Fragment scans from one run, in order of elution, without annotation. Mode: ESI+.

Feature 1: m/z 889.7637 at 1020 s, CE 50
strong (>30%): 767.4502 772.4435 772.9327

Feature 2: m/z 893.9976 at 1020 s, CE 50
strong (>30%): 553.3130 654.3554 706.3798 767.4365

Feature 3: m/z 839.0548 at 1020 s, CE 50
strong (>30%): 110.0716 120.0808 129.1024
medium (5-30%): 234.8419

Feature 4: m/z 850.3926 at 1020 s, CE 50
strong (>30%): 427.8140 498.7842 547.6472 767.4453 844.7780

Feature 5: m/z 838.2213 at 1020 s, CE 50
strong (>30%): 110.0715 136.8336 200.9222 211.9767 605.2935

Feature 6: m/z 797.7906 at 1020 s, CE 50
strong (>30%): 538.2233 553.3098 554.2772 608.3437 637.3295 654.3577 704.3862 750.4348 767.4458 768.4399

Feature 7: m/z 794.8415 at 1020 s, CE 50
strong (>30%): 494.4551

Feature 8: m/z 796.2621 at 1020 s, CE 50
strong (>30%): 878.4575 1054.6080

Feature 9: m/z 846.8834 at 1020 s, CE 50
strong (>30%): 654.3624 767.4465 846.8956

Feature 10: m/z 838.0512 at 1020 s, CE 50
strong (>30%): 93.9371 110.0709 113.1545 259.9144 280.1072 447.2544 535.6505 601.6755

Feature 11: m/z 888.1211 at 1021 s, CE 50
strong (>30%): 110.0711 120.0808
medium (5-30%): 129.1023 291.8885

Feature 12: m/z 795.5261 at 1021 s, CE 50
strong (>30%): 84.0809 86.0968 110.0716 129.1029 251.7873 324.7484 558.2753 575.6295

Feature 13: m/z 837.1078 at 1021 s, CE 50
strong (>30%): 110.0714 120.0809
medium (5-30%): 120.2568 129.1018 143.7769 228.4333 266.6463

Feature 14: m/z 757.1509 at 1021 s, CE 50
strong (>30%): 466.2743 467.1865 553.3149 654.3618 656.3698 749.4281 753.7442 754.2979
medium (5-30%): 449.2554 524.2454

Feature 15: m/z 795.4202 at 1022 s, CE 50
strong (>30%): 84.0805 84.6150 110.0714 228.4275 290.1491

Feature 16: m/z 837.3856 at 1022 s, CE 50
strong (>30%): 110.0710 129.1029
medium (5-30%): 98.4486 189.5471 270.3896 283.8613

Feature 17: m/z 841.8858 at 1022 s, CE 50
strong (>30%): 467.1854 553.3089 654.3575 655.3579 656.3790 749.4415 767.4431 768.4427 772.9308 820.4799

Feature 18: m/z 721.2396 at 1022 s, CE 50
strong (>30%): 454.5160

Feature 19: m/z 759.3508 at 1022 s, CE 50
strong (>30%): 457.2348 533.9025 609.2815 693.3628

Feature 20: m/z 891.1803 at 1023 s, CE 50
strong (>30%): 553.3086 637.3315 654.3602 655.3667 726.3920 749.4465 767.4371 768.4508 820.4883 866.5061

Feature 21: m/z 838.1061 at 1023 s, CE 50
strong (>30%): 109.0634 110.0712 228.9820 315.3886

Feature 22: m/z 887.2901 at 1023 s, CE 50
strong (>30%): 1081.7025 2427.7769

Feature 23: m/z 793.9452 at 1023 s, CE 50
strong (>30%): 110.0710 196.0661 364.8052 375.4576 552.3193 724.9478 738.7055

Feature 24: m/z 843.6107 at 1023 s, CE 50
strong (>30%): 554.2770 637.3267 654.3577 662.3387 767.4506 840.9724

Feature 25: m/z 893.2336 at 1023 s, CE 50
strong (>30%): 654.3590 681.7338 722.5792 767.4403 772.9307 891.4360

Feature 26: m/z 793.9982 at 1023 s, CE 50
strong (>30%): 794.2730 2137.9990 2361.5195

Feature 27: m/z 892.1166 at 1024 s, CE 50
strong (>30%): 425.9250 502.1341 538.2299 637.3391 654.3578 655.3482 767.4416 768.4409 820.4978 885.6599

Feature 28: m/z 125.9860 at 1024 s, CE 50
strong (>30%): 47.2047 75.4960 108.0447
medium (5-30%): 56.2848 81.0131

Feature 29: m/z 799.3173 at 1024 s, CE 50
strong (>30%): 467.1877 654.3549 737.4008 781.4068

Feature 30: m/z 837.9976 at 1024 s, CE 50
strong (>30%): 110.0716 120.0807 171.0594 365.2494 497.9491

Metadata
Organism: Homo sapiens (uninfected)
MS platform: Thermo Orbitrap Exploris 240
Health: uninfected
Treatment: vehicle (DMSO)
Material: red blood cells
Time: 12 h
Sample: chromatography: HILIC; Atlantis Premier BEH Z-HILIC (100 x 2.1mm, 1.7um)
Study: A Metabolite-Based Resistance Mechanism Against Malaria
